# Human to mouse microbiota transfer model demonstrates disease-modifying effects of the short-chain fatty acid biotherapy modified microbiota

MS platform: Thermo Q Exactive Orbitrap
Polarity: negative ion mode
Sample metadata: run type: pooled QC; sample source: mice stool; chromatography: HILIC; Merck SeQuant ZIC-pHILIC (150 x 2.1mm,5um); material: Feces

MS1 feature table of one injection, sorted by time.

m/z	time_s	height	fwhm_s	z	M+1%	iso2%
432.198	1280	2.4e6	12	1	21	4
342.167	1281	1.3e6	12	1	16	-
435.209	1281	4.4e5	19	1	19	-
237.124	1283	3.8e5	24	1	14	-
244.166	1285	3.3e5	14	-	-	-
131.082	1286	5.8e5	12	1	6	-
287.136	1289	4.4e5	16	1	14	-
227.115	1291	4.8e5	17	1	11	-
339.129	1292	4.4e5	15	1	15	-
134.895	1305	3.0e5	45	-	-	-
116.928	1306	1.1e6	42	-	-	-
194.906	1309	3.8e5	37	-	-	-
96.970	1328	6.4e5	75	-	-	-
183.125	1328	3.0e5	25	1	12	-
489.303	1329	2.8e5	21	1	27	-
451.328	1331	4.6e5	20	1	29	-
203.089	1331	4.3e5	15	-	-	-
185.090	1331	3.6e5	15	-	-	-
487.305	1332	7.7e5	22	-	-	-
219.066	1332	7.0e5	15	-	-	-
96.970	1334	7.2e5	90	-	-	-
96.960	1335	7.4e5	287	-	-	-
330.980	1362	4.5e5	12	1	13	8
164.986	1363	3.5e5	11	-	-	-
270.959	1364	3.9e5	13	1	8	10
131.082	1407	1.3e6	20	1	4	-
195.086	1407	6.8e5	22	-	-	-
229.062	1408	5.4e5	22	1	9	-
183.112	1410	4.6e5	21	-	-	-
134.961	1565	5.4e5	428	-	-	-
148.962	1566	5.4e5	291	-	-	-
190.919	1566	3.7e5	288	-	-	-
164.939	1574	3.6e5	279	-	-	-
256.890	1590	3.7e5	213	-	-	-
156.943	1604	1.6e6	473	-	-	-
222.915	1616	5.6e5	219	-	-	-
146.966	1625	1.0e6	8	-	-	-
167.932	1625	6.8e5	7	-	-	-
98.967	1625	6.7e5	10	-	-	-
111.020	1626	4.6e5	15	-	-	-
108.020	1626	3.8e5	17	-	-	-
100.004	1626	3.1e5	5	-	-	-
96.009	1626	3.0e5	12	-	-	-
114.019	1626	2.9e5	30	-	-	-
293.176	1627	2.5e6	11	1	19	3
96.970	1627	1.9e6	11	-	-	-
235.953	1627	1.7e6	8	-	-	-
236.105	1627	7.3e5	10	1	15	5
98.025	1627	7.0e5	14	-	-	-
113.035	1627	5.6e5	14	-	-	-
99.020	1627	4.7e5	14	-	-	-
154.947	1627	4.5e5	10	-	-	-
152.046	1627	2.8e5	16	-	-	-
208.934	1628	1.1e6	8	-	-	-
125.035	1628	5.7e5	14	1	7	-
313.931	1628	5.4e5	8	-	-	-
107.025	1628	4.9e5	13	-	-	-
210.931	1628	4.6e5	8	-	-	-
166.984	1628	4.3e5	13	-	-	-
137.035	1628	3.7e5	16	-	-	-
286.912	1628	2.9e5	7	-	-	-
256.919	1629	2.4e6	6	-	-	-
258.916	1629	8.9e5	7	1	14	-
334.896	1629	8.3e5	6	1	18	60
121.029	1629	3.7e5	21	-	-	-
171.139	1629	3.2e5	9	-	-	-
232.924	1629	2.9e5	9	-	-	-
95.980	1630	1.4e6	13	1	15	-
172.958	1630	1.4e6	11	-	-	-
254.882	1630	4.8e5	7	-	-	-
252.884	1630	4.7e5	7	-	-	-
157.123	1630	3.5e5	66	-	-	-
102.056	1630	2.7e5	15	-	-	-
127.051	1631	3.3e5	16	-	-	-
276.931	1631	2.7e5	11	-	-	-
109.041	1632	1.4e6	15	-	-	-
136.051	1632	8.1e5	16	-	-	-
122.036	1632	7.1e5	17	-	-	-
92.025	1632	5.2e5	16	-	-	-
97.041	1632	4.7e5	16	-	-	-
134.036	1632	4.7e5	18	-	-	-
124.051	1632	3.4e5	16	-	-	-
95.025	1632	3.3e5	16	-	-	-
140.046	1632	3.2e5	16	-	-	-
148.051	1633	5.4e5	14	-	-	-
110.036	1633	3.6e5	16	-	-	-
121.041	1633	3.2e5	16	-	-	-
111.056	1633	2.7e5	14	-	-	-
137.024	1637	2.7e5	19	-	-	-
531.254	1638	4.7e5	23	1	25	-
90.971	1639	9.0e5	6	-	-	-
96.960	1639	3.2e5	65	-	-	-
91.030	1639	5.4e5	4	-	-	-
107.036	1639	4.7e5	11	-	-	-
163.062	1639	4.0e5	13	-	-	-
132.057	1639	4.0e5	16	-	-	-
145.052	1639	4.0e5	15	-	-	-
150.067	1639	3.7e5	13	-	-	-
138.067	1639	3.0e5	12	-	-	-
159.067	1639	3.0e5	6	-	-	-
120.057	1639	3.0e5	12	-	-	-
131.036	1639	2.8e5	19	-	-	-
115.076	1639	2.8e5	38	-	-	-
199.170	1640	1.9e6	11	1	14	-
533.253	1640	4.7e5	30	1	32	-
265.147	1644	5.4e5	34	1	20	-
94.993	1644	4.8e5	19	-	-	-
250.144	1644	4.1e5	34	-	-	-
235.121	1646	1.9e6	27	-	-	-
138.019	1646	3.1e5	28	-	-	-
254.008	1646	3.0e5	25	2	30	-
233.154	1647	3.7e5	26	-	-	-
292.192	1648	9.5e5	23	1	16	-
253.511	1648	7.9e5	24	-	-	-
237.124	1648	6.2e5	43	-	-	-
220.147	1648	4.8e5	29	-	-	-
276.197	1648	3.6e5	17	-	-	-
246.150	1648	3.0e5	23	-	-	-
221.154	1649	2.0e6	28	-	-	-
679.502	1649	5.3e5	33	-	-	-
288.156	1649	5.0e5	21	-	-	-
235.170	1650	8.4e5	23	1	19	-
507.027	1650	4.7e5	22	1	40	-
261.137	1652	2.8e5	24	-	-	-
204.333	1653	3.8e5	16	3	29	-
222.158	1653	2.8e5	29	-	-	-
205.159	1654	1.1e6	23	1	19	-
381.203	1654	4.4e5	30	-	-	-
495.322	1654	4.1e5	30	-	-	-
490.306	1654	3.1e5	26	-	-	-
236.126	1654	3.1e5	29	-	-	-
226.164	1655	1.2e6	29	1	12	-
761.478	1655	3.6e5	30	-	-	-
473.310	1656	5.6e5	33	-	-	-
103.040	1657	3.2e5	80	-	-	-
453.334	1658	6.2e5	31	1	14	-
489.303	1659	1.1e6	27	-	-	-
106.041	1662	2.6e6	6	1	5	-
107.036	1662	4.4e5	6	-	-	-
107.036	1672	2.7e5	4	-	-	-
535.288	1695	1.4e6	71	-	-	-
106.041	1697	1.4e6	12	-	-	-
537.287	1699	5.5e5	67	-	-	-
536.292	1701	4.0e5	50	-	-	-
516.330	1706	6.0e5	59	1	16	-
713.473	1709	3.3e5	53	-	-	-
699.477	1709	2.8e5	37	-	-	-
150.002	1719	1.0e6	27	1	10	6
96.970	1722	3.4e5	171	-	-	-
106.041	1735	1.8e6	17	1	5	-
107.036	1735	3.0e5	16	-	-	-
167.932	1741	3.0e5	62	-	-	-
146.966	1749	1.5e6	86	-	-	-
132.057	1795	6.4e5	4	-	-	-
109.041	1795	5.3e5	5	1	7	-
145.052	1795	5.0e5	4	-	-	-
107.036	1795	4.0e5	5	-	-	-
120.057	1795	3.9e5	4	-	-	-
130.041	1795	3.8e5	4	-	-	-
131.036	1795	3.7e5	4	-	-	-
163.062	1795	3.1e5	4	-	-	-
148.051	1795	3.0e5	4	-	-	-
133.052	1795	2.8e5	4	-	-	-
171.067	1795	2.7e5	4	-	-	-
107.036	1822	4.4e5	4	-	-	-
145.052	1822	2.9e5	4	-	-	-
106.041	1833	1.7e6	19	1	5	-
132.057	1833	3.5e5	6	-	-	-
106.041	1863	2.4e6	4	1	5	-
132.057	1863	3.2e5	4	-	-	-
107.036	1874	3.4e5	15	-	-	-
106.041	1915	1.9e6	9	1	6	-
107.036	1915	3.2e5	9	-	-	-
